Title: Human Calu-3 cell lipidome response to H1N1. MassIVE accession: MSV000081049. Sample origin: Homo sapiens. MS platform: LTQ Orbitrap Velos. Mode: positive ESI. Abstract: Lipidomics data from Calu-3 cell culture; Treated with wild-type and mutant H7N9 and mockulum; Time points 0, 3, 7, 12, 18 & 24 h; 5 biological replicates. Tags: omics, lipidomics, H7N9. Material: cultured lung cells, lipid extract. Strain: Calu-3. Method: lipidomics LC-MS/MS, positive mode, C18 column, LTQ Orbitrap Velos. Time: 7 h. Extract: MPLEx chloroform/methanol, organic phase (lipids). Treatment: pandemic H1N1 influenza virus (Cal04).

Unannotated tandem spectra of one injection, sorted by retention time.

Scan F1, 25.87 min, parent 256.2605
intense [over 30%]:
239.2124	238.1396
moderate [10 to 30%]:
214.1152	210.2062	196.1235
faint [up to 10%]:
228.1907	224.2245	201.1479	198.1695	197.0882	181.0652	175.1600	174.0917	83.0931

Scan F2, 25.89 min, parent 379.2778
intense [over 30%]:
362.0866	361.2807	319.2059
moderate [10 to 30%]:
370.7431	343.2734	229.0865
faint [up to 10%]:
351.2960	325.2946	321.1983	317.3464	313.1173	216.8932	204.9049	175.0800

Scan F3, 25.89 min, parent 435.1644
intense [over 30%]:
228.9991	183.0390	98.9830
moderate [10 to 30%]:
210.9470	165.0288
faint [up to 10%]:
379.1010	361.0911	215.0801	212.9441	208.9501	131.0240	130.0845	100.9875

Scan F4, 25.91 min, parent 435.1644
intense [over 30%]:
379.0642	324.8771	322.8518	228.9312
moderate [10 to 30%]:
417.3306	320.8698
faint [up to 10%]:
375.2707	323.8681	322.0290	281.2823	212.9101	210.9308	208.9221	182.9365

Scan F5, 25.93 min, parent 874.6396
intense [over 30%]:
856.7297	689.6143
moderate [10 to 30%]:
857.7194	838.5861	787.4623
faint [up to 10%]:
847.2395	831.4849	815.6530	812.5758	788.6862	784.1328	656.4897	590.2122	508.3812

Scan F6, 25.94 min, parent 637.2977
intense [over 30%]:
581.2338	525.1720
moderate [10 to 30%]:
393.0813	184.0708
faint [up to 10%]:
469.1109	353.1829	337.0191	295.1057	239.0437	185.0741	147.1150

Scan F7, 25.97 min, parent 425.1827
intense [over 30%]:
408.2576	407.2678	369.2715	365.1685	313.1850
moderate [10 to 30%]:
416.7523	406.4886	384.1282	383.1368	380.8176	367.3073	341.1600	239.2139	150.9796

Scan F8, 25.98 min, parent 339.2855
intense [over 30%]:
339.2851
moderate [10 to 30%]:
265.2491	247.2387	135.1151	121.0996	109.0999	97.1000	95.0845
faint [up to 10%]:
309.3215	163.1461	149.1305	123.1152	111.1154	107.0842

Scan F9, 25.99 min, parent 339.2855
intense [over 30%]:
265.1917	247.1791
moderate [10 to 30%]:
321.2122	309.3475	283.1668
faint [up to 10%]:
322.3098	303.2907	199.1857	167.1200	149.1528	135.0930	123.0091	121.0781	109.1299

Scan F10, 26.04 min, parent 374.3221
intense [over 30%]:
357.2244
moderate [10 to 30%]:
358.1585	356.2289	339.4153
faint [up to 10%]:
325.3192	319.0547	314.9767	314.2940	311.1589	292.0605	275.3264	262.1837	255.2094	246.2577

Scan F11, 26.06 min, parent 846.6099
intense [over 30%]:
828.6119	661.6375
moderate [10 to 30%]:
787.6573	786.3934	564.4490
faint [up to 10%]:
837.5870	810.4642	802.6012	790.3318	758.4996	705.5325	662.7437	639.5514	461.4237

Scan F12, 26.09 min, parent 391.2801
intense [over 30%]:
279.0867	148.9352
moderate [10 to 30%]:
261.1525	166.9879	113.0713
faint [up to 10%]:
373.1871	355.3951	335.1529	331.2206	250.9928	235.2436	195.1388	71.0978

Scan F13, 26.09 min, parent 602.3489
intense [over 30%]:
602.3474
moderate [10 to 30%]:
384.1843	219.1712	166.0201
faint [up to 10%]:
515.3026	241.1530	211.0934

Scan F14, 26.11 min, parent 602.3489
intense [over 30%]:
384.1679	165.9654
faint [up to 10%]:
585.4227	584.4227	544.4684	515.4289	497.3855	392.3449	384.9722	383.3734	241.1247	219.1929

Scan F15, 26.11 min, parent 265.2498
intense [over 30%]:
265.2491
moderate [10 to 30%]:
247.2388	223.9751	222.9737
faint [up to 10%]:
151.1464	149.1305	135.1151	123.1154	121.0997	111.1155	111.0792	109.0999	97.1001	95.0845

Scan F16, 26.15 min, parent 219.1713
intense [over 30%]:
201.1654
moderate [10 to 30%]:
202.2579	191.1909	175.0400	159.0253	131.0827	120.9262
faint [up to 10%]:
203.0457	187.1982	186.2198	177.1412	149.1688	116.9816

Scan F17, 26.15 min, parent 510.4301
intense [over 30%]:
184.0706	104.1057
moderate [10 to 30%]:
133.0842
faint [up to 10%]:
449.2347	242.1016	241.0993	240.0952	186.0747	185.0745	181.0236	177.1096	124.9981	105.1090	97.0999

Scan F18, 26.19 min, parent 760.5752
intense [over 30%]:
183.9792
moderate [10 to 30%]:
743.5908	742.4723	575.4550
faint [up to 10%]:
715.7397	700.3781	675.4236	547.4319	505.1908	504.2394	431.1319	283.0291	282.0164	281.0448

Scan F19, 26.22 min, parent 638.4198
intense [over 30%]:
583.2389	527.1774
moderate [10 to 30%]:
582.2324	526.1738
faint [up to 10%]:
470.1163	395.0869	394.0839	380.3124	354.1837	338.0225	246.2969	239.7561	184.0717	106.8875

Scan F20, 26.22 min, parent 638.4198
intense [over 30%]:
583.2817
moderate [10 to 30%]:
582.4308
faint [up to 10%]:
622.3435	621.4603	581.4008	576.7284	554.3705	527.2864	526.2648	519.3364	491.4478	413.7561	380.4272	354.2465

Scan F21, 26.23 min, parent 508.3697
intense [over 30%]:
490.3270	240.0426	180.9860
moderate [10 to 30%]:
367.3707	184.0656	124.9488
faint [up to 10%]:
491.1633	449.3436	447.3834	445.4560	421.3242

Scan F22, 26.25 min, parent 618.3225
intense [over 30%]:
600.2451	574.2648	559.4894	558.4731	533.4294
moderate [10 to 30%]:
601.3219	589.9927	572.5646	555.3427	528.5358	508.5351	486.4174	400.6873	260.2553

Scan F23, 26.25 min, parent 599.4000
intense [over 30%]:
221.1775	220.1746	219.1712
faint [up to 10%]:
540.3047	478.4680	330.3668	329.2034	204.8848	185.0022	164.1136	163.1094	163.0817	133.0844	104.1061

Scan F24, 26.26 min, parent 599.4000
intense [over 30%]:
582.2260	221.1047	220.0988	219.1067
faint [up to 10%]:
591.1909	590.5425	581.1883	541.3576	540.3682	539.3685	526.4452	525.6957	512.3402	381.0634

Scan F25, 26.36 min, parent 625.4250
intense [over 30%]:
609.4135	607.3165	567.2153	565.2592	563.3929	540.3392	505.4453	407.3017	406.4206
moderate [10 to 30%]:
608.4381	589.4111	481.4772	437.3556	242.1674

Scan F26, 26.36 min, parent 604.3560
intense [over 30%]:
604.3541
moderate [10 to 30%]:
166.0201
faint [up to 10%]:
386.1901	385.1873	384.1842	242.1563	241.1530	221.1776	220.1747	219.1712	168.0244	167.0247

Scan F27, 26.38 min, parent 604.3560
intense [over 30%]:
386.2259	385.2312	384.2165	166.0405
moderate [10 to 30%]:
587.4915	586.7242	166.9740
faint [up to 10%]:
585.9139	546.4108	545.4604	544.3429	512.6166	404.0915	220.1818

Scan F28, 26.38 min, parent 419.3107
intense [over 30%]:
149.0213
moderate [10 to 30%]:
345.1802	210.0973	117.0685	95.0844
faint [up to 10%]:
321.2057	294.2226	283.1287	198.2177	166.1864	109.0994	98.9640	96.9822	91.0532

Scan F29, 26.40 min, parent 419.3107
intense [over 30%]:
401.3941	293.1461	275.1215	127.0752
moderate [10 to 30%]:
402.3448	149.0635
faint [up to 10%]:
391.2804	383.3368	373.2859	359.1880	345.2219	297.2751	273.9326	265.3285

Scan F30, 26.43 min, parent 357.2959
intense [over 30%]:
339.2845	316.8539	265.2491	247.2386	149.1304	135.1150	121.0996	115.0376	109.0997	95.0845
moderate [10 to 30%]:
357.2969	267.9638	163.1460	97.1001

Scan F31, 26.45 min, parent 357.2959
intense [over 30%]:
339.3033	283.1811	265.2057
moderate [10 to 30%]:
247.1883	245.1248
faint [up to 10%]:
348.7414	340.2791	321.3068	226.9777	199.1218	134.9653	133.0040	114.8941	102.9561

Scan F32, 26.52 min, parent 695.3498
intense [over 30%]:
184.0708
moderate [10 to 30%]:
506.3451	185.0738
faint [up to 10%]:
637.0806	604.5707	556.6456	550.5564	278.2518	230.0798	227.1244	211.0921	182.0946	109.1067	104.1061

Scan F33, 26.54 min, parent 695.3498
intense [over 30%]:
677.6158	663.3788	636.4626	533.4182	183.9902
moderate [10 to 30%]:
686.8318	676.5806	651.6391	635.6099	634.5889	619.4780	528.4224	510.4036	195.0593

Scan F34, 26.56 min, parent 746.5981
intense [over 30%]:
183.9853
moderate [10 to 30%]:
729.5243	728.4451
faint [up to 10%]:
711.4734	690.5360	687.4282	685.5148	661.3853	605.5955	603.4907	561.6489	547.3541	523.2896	463.2737

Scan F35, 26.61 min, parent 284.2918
intense [over 30%]:
267.2520	266.2123
moderate [10 to 30%]:
256.7292	248.2561	211.2185
faint [up to 10%]:
247.2628	223.9452	189.1938	174.0763	171.9047	163.1165	142.9888	134.0879	130.1163

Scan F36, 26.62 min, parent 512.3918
intense [over 30%]:
512.3901	105.1089	104.1058
moderate [10 to 30%]:
184.0707
faint [up to 10%]:
186.0750	185.0743	124.9983	106.1134	106.1092

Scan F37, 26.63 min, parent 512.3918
intense [over 30%]:
495.4853	494.3544	327.2129	105.0594
moderate [10 to 30%]:
493.5100	485.7912	477.5654	476.2820	469.2452	453.4222	452.2904	451.2855	423.0043	104.1396

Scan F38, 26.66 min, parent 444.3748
intense [over 30%]:
435.8741	427.2868	426.3085	423.1422
moderate [10 to 30%]:
428.0813	416.3500	409.3810	404.9781	398.4751	396.4178	386.9232	385.3937	310.3050	248.1686

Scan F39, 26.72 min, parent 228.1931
intense [over 30%]:
211.0799	193.0874	175.1065
moderate [10 to 30%]:
210.1288
faint [up to 10%]:
211.8926	193.9071	155.0989	151.1116	135.1016	129.0364	115.1079	109.0587	97.0819	95.0648

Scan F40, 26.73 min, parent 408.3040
intense [over 30%]:
362.3702	266.1049	250.1483	221.2385
moderate [10 to 30%]:
406.4178	390.2644	268.1693	267.2645	249.1136	222.2043
faint [up to 10%]:
348.1414	334.3723	314.0462	294.0786

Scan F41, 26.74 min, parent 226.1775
intense [over 30%]:
209.0764	208.0813	191.0872	173.0680
faint [up to 10%]:
198.1543	163.1182	149.1792	147.1127	95.1248	81.0644

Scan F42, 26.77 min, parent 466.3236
intense [over 30%]:
312.3219	294.3118
moderate [10 to 30%]:
466.3224	448.3124	392.2873
faint [up to 10%]:
155.0084	142.0245	133.0843

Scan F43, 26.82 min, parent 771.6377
intense [over 30%]:
753.6335	712.5503
moderate [10 to 30%]:
754.6134	711.3834	686.2725	684.7886	669.3807	659.6128	576.9589	566.6664	564.6277	553.2341	544.5560	184.1011

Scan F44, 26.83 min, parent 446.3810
intense [over 30%]:
391.1021	259.0096	176.9896	147.1145
moderate [10 to 30%]:
405.7907	292.2998	289.8751	199.8693	177.0280	117.0686	106.0353	105.0328	100.1104	91.0535

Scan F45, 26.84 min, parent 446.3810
intense [over 30%]:
430.1519	429.3348	428.3229	391.1088
moderate [10 to 30%]:
419.2204	411.2545	388.3165	384.3644	279.2105	256.1107	223.0541
faint [up to 10%]:
361.0024	350.1419	233.9711

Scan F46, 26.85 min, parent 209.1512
intense [over 30%]:
191.0811	173.1155
moderate [10 to 30%]:
192.1271	163.1935	149.0984
faint [up to 10%]:
167.0462	166.1876	153.0556	147.1360	133.1503	127.0941	125.1638	111.1323	109.1338

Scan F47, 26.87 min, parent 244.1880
intense [over 30%]:
227.1378
moderate [10 to 30%]:
226.1830	209.1371
faint [up to 10%]:
216.1759	198.2103	191.1622	181.1686	163.1665

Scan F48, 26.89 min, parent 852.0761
intense [over 30%]:
834.8782	793.5177
moderate [10 to 30%]:
792.6664
faint [up to 10%]:
835.7543	833.5492	794.4094	791.2765	769.6981	765.6752	764.5747	691.4508	666.7374	619.7892	567.2986

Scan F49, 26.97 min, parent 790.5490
intense [over 30%]:
731.5227	605.5627
moderate [10 to 30%]:
790.5392	772.5522	705.4427
faint [up to 10%]:
773.4714	747.4800	692.6941	674.5353	661.3062	602.6815	528.3656	526.4581	503.5491

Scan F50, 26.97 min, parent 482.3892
intense [over 30%]:
104.1058
moderate [10 to 30%]:
341.3006	184.0709
faint [up to 10%]:
310.3065	283.1703	177.1092	170.1153	168.0389	155.0084	133.0844	128.9526	124.9978	95.0836

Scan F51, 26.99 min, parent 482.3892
intense [over 30%]:
465.4479	464.3214
moderate [10 to 30%]:
341.3087
faint [up to 10%]:
473.4991	463.6785	437.7352	426.1400	423.3940	421.3274	392.0481	329.2674	310.3477	283.0269	104.1274

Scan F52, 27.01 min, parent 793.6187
intense [over 30%]:
776.3867	775.3625	749.4536	735.6840	734.6558	733.4232	720.4729	706.6260	696.1156	653.4483	608.6438	566.4788	537.3927	184.1155

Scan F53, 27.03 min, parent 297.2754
intense [over 30%]:
265.2128
moderate [10 to 30%]:
279.1931	247.1935
faint [up to 10%]:
261.2346	241.2075	227.1618	219.0808	213.1732	199.0811	193.0403	185.0715	181.1790	171.1489	157.0439

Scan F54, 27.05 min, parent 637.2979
intense [over 30%]:
581.2309	525.1707
moderate [10 to 30%]:
393.0813	353.1830
faint [up to 10%]:
469.1102	337.0192	297.1209	295.1055	241.0593	239.0431	184.0709	165.0289	147.1149

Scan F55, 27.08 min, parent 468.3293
intense [over 30%]:
314.3285	296.3184	295.3150	294.3117
moderate [10 to 30%]:
468.3293	450.3188	394.2928	313.3254	312.3216
faint [up to 10%]:
448.3137	393.2901	392.2878

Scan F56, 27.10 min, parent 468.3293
intense [over 30%]:
450.3169
moderate [10 to 30%]:
449.3551	314.2973	313.2792
faint [up to 10%]:
451.3447	448.3965	425.2842	312.2821	294.3516

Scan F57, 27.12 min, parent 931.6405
intense [over 30%]:
466.3222
moderate [10 to 30%]:
913.6263	872.5137
faint [up to 10%]:
895.3781	887.5201	886.5452	873.8456	870.1829	844.5883	816.0522	671.7050	467.0543	349.1945	286.9649

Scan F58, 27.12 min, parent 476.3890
intense [over 30%]:
309.2747	224.9758
moderate [10 to 30%]:
223.9752	133.0843
faint [up to 10%]:
473.1810	464.9344	381.3224	355.2514	350.8849	192.7787	178.7794	177.1091	168.1495	106.8884

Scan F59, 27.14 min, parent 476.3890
intense [over 30%]:
459.3661
moderate [10 to 30%]:
458.3873
faint [up to 10%]:
474.3911	460.1681	457.3577	420.2995	419.2014	417.3733	416.3982	403.2269	393.4357	379.2833	255.0899	197.2011

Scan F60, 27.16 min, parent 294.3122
intense [over 30%]:
277.2301	276.2095	234.1155
moderate [10 to 30%]:
266.3006	238.2827	236.2919	219.1785	207.0884	206.1076	193.1192	184.2222	171.0114	154.1787
faint [up to 10%]:
194.1934

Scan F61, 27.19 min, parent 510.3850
intense [over 30%]:
510.3845	104.1058
moderate [10 to 30%]:
184.0708
faint [up to 10%]:
449.2345	167.9774	124.9983

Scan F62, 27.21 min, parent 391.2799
intense [over 30%]:
373.3870	279.0920	167.0728	148.9733
moderate [10 to 30%]:
317.3880	299.3108	281.2607	261.1799	130.9993	113.1145
faint [up to 10%]:
343.3451	335.2121	251.0762	115.0860

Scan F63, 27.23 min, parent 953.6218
intense [over 30%]:
953.6335	892.5696	488.2321
moderate [10 to 30%]:
935.5131	910.6858	861.8848	642.3861	611.2653	445.3518
faint [up to 10%]:
923.7562	904.8358	895.4501	868.6370	867.4408

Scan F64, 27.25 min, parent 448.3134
intense [over 30%]:
295.3358	294.2967
moderate [10 to 30%]:
431.4362	430.4240
faint [up to 10%]:
439.4274	432.9560	432.1531	418.4261	406.1657	392.2037	388.2293	366.3552	336.2505	289.1994

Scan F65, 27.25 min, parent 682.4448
intense [over 30%]:
637.3326	581.2714	353.1829
moderate [10 to 30%]:
525.2096	133.0842
faint [up to 10%]:
297.1210	241.0595	239.0802	184.0710	177.1096	165.0291	134.0874	117.0895	102.0666

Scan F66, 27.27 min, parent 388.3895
intense [over 30%]:
388.3886	119.0840
moderate [10 to 30%]:
268.2961
faint [up to 10%]:
270.3118	259.1295	165.0886	121.0633	91.0531

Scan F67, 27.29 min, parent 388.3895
intense [over 30%]:
371.2916	370.3510	315.1059	270.2856	259.1397	119.0632
faint [up to 10%]:
378.9465	372.7079	334.3785	303.1438	286.2440	276.3106	258.1501	122.0779

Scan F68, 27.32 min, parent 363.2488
intense [over 30%]:
149.0213
faint [up to 10%]:
354.0641	236.0844	191.8110	172.9635	163.1504	162.1252	136.1017	116.9306	116.1396	114.8540	98.9139	93.9984

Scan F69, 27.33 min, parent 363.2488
intense [over 30%]:
247.0754
moderate [10 to 30%]:
148.9694	99.0614
faint [up to 10%]:
345.2754	303.1280	265.1479

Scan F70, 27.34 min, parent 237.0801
intense [over 30%]:
195.0334	116.9666
moderate [10 to 30%]:
134.9768
faint [up to 10%]:
237.0804	152.9872

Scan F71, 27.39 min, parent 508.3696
intense [over 30%]:
491.3931	490.4278	240.0887
moderate [10 to 30%]:
449.2027	421.3990	180.9757
faint [up to 10%]:
463.6967	450.1118	448.2289	447.3446	445.3708	367.3176	184.1317	124.9730

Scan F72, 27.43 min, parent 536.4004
intense [over 30%]:
536.4000	104.1058
moderate [10 to 30%]:
184.0708
faint [up to 10%]:
415.0314	359.0244	344.9719	299.0577	281.0473	149.0428	124.9983

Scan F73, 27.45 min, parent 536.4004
intense [over 30%]:
519.1932	518.5667	503.1642	281.0211
moderate [10 to 30%]:
520.0760
faint [up to 10%]:
536.4006	504.3196	494.9860	478.3870	477.3178	476.3529	475.3966	449.3778	282.2265

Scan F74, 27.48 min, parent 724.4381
intense [over 30%]:
637.3328	581.2706	184.0705
moderate [10 to 30%]:
361.2697	353.1833	204.0038	185.0750	133.0834
faint [up to 10%]:
625.5139	528.9982	525.2091	425.8961	295.3103	146.9798

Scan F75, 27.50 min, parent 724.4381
intense [over 30%]:
637.4009
moderate [10 to 30%]:
706.5278
faint [up to 10%]:
707.5411	705.5815	666.5436	665.4938	664.3904	663.4928	652.1194	638.6769	626.6919	625.5674	364.2916	361.2939

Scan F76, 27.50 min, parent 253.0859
intense [over 30%]:
229.9203	195.0333	168.9817	116.9665	108.9251
moderate [10 to 30%]:
239.9159	211.0269	192.9997	150.9536	132.9612	126.9352
faint [up to 10%]:
211.9105	109.0999	95.0842

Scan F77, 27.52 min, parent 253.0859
intense [over 30%]:
235.1287	210.9946	195.0091
moderate [10 to 30%]:
217.1499	192.9567	176.9782
faint [up to 10%]:
236.1815	225.2016	207.2110	197.1956	175.0648	169.0910	151.1376	123.0955

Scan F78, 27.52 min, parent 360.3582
intense [over 30%]:
360.3579
moderate [10 to 30%]:
268.2962	119.0841	91.0532
faint [up to 10%]:
330.8446	320.8500	240.2650	229.9207	118.0850

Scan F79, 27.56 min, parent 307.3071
intense [over 30%]:
290.3304	289.2640	247.0114	229.2563	177.1931
moderate [10 to 30%]:
249.2743	237.2208	235.2108	219.2574	211.1060	175.1606	153.0651	152.1159
faint [up to 10%]:
122.0772

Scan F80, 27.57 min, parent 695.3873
intense [over 30%]:
637.3318	581.2711	184.0707
moderate [10 to 30%]:
353.1830
faint [up to 10%]:
695.3824	680.3104	667.9271	525.1976	451.1606	448.1936	373.7398	280.8804	185.0752

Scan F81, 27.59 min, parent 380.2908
intense [over 30%]:
380.2899
moderate [10 to 30%]:
324.2283	268.1663
faint [up to 10%]:
212.1041

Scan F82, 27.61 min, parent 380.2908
intense [over 30%]:
324.1989	268.1313
faint [up to 10%]:
363.1245	362.3117	320.2318	212.1706

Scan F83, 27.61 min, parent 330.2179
intense [over 30%]:
312.3219
moderate [10 to 30%]:
294.3117	282.3120	270.2383
faint [up to 10%]:
301.6985	270.7436	268.2949	188.1182	148.0953	136.9604	109.1002	98.9831	97.1003	95.0844

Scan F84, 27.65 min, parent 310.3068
intense [over 30%]:
310.3057	228.2292

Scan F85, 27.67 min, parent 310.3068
intense [over 30%]:
292.2233	228.1870
moderate [10 to 30%]:
293.2421
faint [up to 10%]:
283.0447	268.2678	266.1407	254.1021	239.2778	226.2214	224.7473	195.1657	170.1628	137.1000	112.1486

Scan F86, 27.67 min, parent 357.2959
intense [over 30%]:
287.0022	115.0374
moderate [10 to 30%]:
316.8531	296.2903	121.0992
faint [up to 10%]:
339.2593	286.0066	285.0054	268.9924	267.9632	247.2382	135.1149	133.0479	95.0841

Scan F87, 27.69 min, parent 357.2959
intense [over 30%]:
339.2727	265.3149	245.1673	227.1111	115.0184
moderate [10 to 30%]:
283.3098	133.0421	113.1457
faint [up to 10%]:
340.2204	321.3113	313.1746	310.9451	297.2106	272.0227

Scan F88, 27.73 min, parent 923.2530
intense [over 30%]:
923.2521	493.0900	477.0593
faint [up to 10%]:
671.1277	511.0999	495.0701	437.0289	415.1337	415.1094	333.0628	315.0531	299.0218

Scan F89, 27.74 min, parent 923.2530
intense [over 30%]:
493.0843
moderate [10 to 30%]:
477.0573
faint [up to 10%]:
845.2925	671.1954	494.0251	437.0865	315.1119

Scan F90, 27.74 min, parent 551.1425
intense [over 30%]:
551.1417	493.0898	477.0588
moderate [10 to 30%]:
511.0997	138.9909
faint [up to 10%]:
473.1563	437.0283	429.1186	415.1374	373.1054	299.0178	184.0707	148.9863	120.9806

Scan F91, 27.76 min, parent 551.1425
intense [over 30%]:
493.0809
moderate [10 to 30%]:
533.4393
faint [up to 10%]:
534.3592	532.3619	508.2968	495.1555	494.1400	491.3225	298.9935	184.0575
